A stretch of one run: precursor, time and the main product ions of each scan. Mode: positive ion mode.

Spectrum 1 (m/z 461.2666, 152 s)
<pre>
> 80.0558;8
> 89.0608;100
> 133.0874;68
> 144.0795;21
> 146.0987;7
> 147.1025;6
> 152.0620;7
> 166.0958;18
> 177.1127;26
> 188.1037;11
> 221.1370;9
> 283.1790;8
> 459.2207;8
> 459.2715;8
</pre>

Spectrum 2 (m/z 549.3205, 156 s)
<pre>
> 87.0452;10
> 89.0607;100
> 124.0793;12
> 133.0863;75
> 144.0783;18
> 146.0974;6
> 155.1013;5
> 166.0889;19
> 177.1128;32
> 188.1049;22
> 210.1157;10
> 283.1757;9
> 371.2354;6
> 546.2864;9
</pre>

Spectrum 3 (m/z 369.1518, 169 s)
<pre>
> 99.0772;12
> 121.1023;15
> 123.0800;12
> 147.0789;16
> 187.1059;13
> 203.0379;15
> 271.0822;12
> 307.1127;35
> 309.1286;44
> 344.1584;13
> 351.1576;12
> 367.1388;100
> 367.2827;12
> 369.1467;60
</pre>

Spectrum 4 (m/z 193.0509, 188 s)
<pre>
> 115.0549;15
> 146.9762;20
> 149.0203;100
</pre>

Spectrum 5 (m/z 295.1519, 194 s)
<pre>
> 95.0845;6
> 119.0859;12
> 133.0675;7
> 133.1092;11
> 187.0298;10
> 208.9847;10
> 217.1350;8
> 235.1270;41
> 236.1328;7
> 268.0769;9
> 277.1922;7
> 291.9024;14
> 293.2366;9
> 295.1547;100
</pre>

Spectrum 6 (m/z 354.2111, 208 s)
<pre>
> 89.0601;5
> 91.0552;42
> 98.9878;6
> 100.0844;6
> 113.1340;13
> 141.0013;9
> 193.1297;5
> 217.1892;7
> 259.2135;6
> 295.1727;10
> 313.1828;35
> 314.1877;11
> 331.1929;100
> 332.1984;36
</pre>

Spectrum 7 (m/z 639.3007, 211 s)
<pre>
> 113.0606;5
> 119.0839;7
> 149.0241;16
> 184.1306;6
> 193.0516;14
> 199.1515;7
> 237.0739;12
> 259.1709;5
> 339.1908;6
> 399.2152;11
> 459.2415;8
> 579.2697;7
> 637.2789;7
> 639.3018;100
</pre>

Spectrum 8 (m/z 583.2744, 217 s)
<pre>
> 121.0629;4
> 131.0825;4
> 133.0999;5
> 145.1031;5
> 147.1191;3
> 159.1185;6
> 261.1871;4
> 343.1904;4
> 403.2099;4
> 461.2597;5
> 521.2745;6
> 523.2496;7
> 581.2965;51
> 583.2708;100
</pre>

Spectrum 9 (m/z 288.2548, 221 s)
<pre>
> 81.0678;8
> 88.0765;38
> 106.0873;100
> 139.0708;9
> 184.2100;8
> 201.1636;12
> 206.9891;9
> 226.2237;34
> 227.1962;23
> 246.2500;9
> 267.8795;12
> 270.1886;7
> 270.2423;8
> 288.2553;60
</pre>

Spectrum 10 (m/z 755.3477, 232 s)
<pre>
> 129.0703;4
> 145.1012;5
> 173.1274;3
> 183.1173;3
> 197.1347;4
> 211.1472;3
> 253.1955;13
> 515.2525;4
> 573.3071;3
> 575.2844;3
> 695.3255;7
> 753.3624;19
> 753.4975;100
> 755.3465;66
</pre>

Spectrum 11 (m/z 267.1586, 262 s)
<pre>
> 80.9739;8
> 98.9859;100
> 131.0907;7
> 133.0673;14
> 211.8006;9
> 220.9035;3
</pre>

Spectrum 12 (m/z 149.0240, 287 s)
<pre>
> 121.0315;54
> 149.0253;100
</pre>

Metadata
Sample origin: Homo sapiens
Acquired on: maXis
Preparation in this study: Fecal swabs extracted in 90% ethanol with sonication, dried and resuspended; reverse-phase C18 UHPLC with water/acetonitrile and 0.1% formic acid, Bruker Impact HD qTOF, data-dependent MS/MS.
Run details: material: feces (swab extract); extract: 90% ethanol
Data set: AMG 500 09202016
